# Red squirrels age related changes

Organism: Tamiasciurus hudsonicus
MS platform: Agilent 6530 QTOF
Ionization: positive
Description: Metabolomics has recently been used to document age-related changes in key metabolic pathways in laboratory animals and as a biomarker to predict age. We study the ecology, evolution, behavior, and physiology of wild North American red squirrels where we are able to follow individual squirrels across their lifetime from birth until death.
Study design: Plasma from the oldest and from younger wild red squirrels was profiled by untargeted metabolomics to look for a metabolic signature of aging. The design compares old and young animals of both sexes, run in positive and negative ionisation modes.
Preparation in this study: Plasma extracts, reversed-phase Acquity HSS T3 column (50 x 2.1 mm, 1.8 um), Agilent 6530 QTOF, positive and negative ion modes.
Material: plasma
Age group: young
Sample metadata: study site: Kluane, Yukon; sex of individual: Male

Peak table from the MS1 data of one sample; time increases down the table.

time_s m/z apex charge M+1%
483 517.762 1.1e4 2 56
483 208.090 5.3e3 - -
484 388.251 1.7e4 - -
484 371.224 1.4e4 1 19
486 205.096 4.8e3 1 12
486 172.132 2.8e3 - -
486 143.031 4.6e3 - -
486 201.101 4.3e3 1 17
486 194.115 3.8e3 - -
487 229.096 7.1e3 1 21
487 515.189 4.0e3 1 39
487 267.158 7.7e3 1 17
487 270.092 6.4e3 - -
490 195.113 6.9e3 1 20
490 158.001 3.9e3 - -
491 289.163 4.2e3 1 20
492 149.070 3.9e3 - -
497 126.977 4.8e3 - -
498 253.099 5.2e3 1 19
499 275.079 3.4e3 - -
500 158.004 4.0e3 - -
502 185.114 4.5e3 1 21
503 344.207 4.7e3 1 19
505 204.123 4.0e3 - -
505 225.112 3.1e3 - -
505 226.107 3.1e3 - -
507 175.097 4.7e3 - -
508 157.086 1.5e4 - -
508 171.102 2.8e3 - -
509 267.157 1.3e4 1 14
509 209.154 3.5e3 - -
511 350.207 3.4e3 2 46
512 167.143 4.4e3 - -
513 610.800 7.2e3 2 71
516 176.071 8.9e3 - -
517 269.173 1.4e4 1 14
517 177.071 3.6e3 - -
518 429.091 2.7e3 - -
518 431.103 5.1e3 - -
518 741.243 2.7e3 2 90
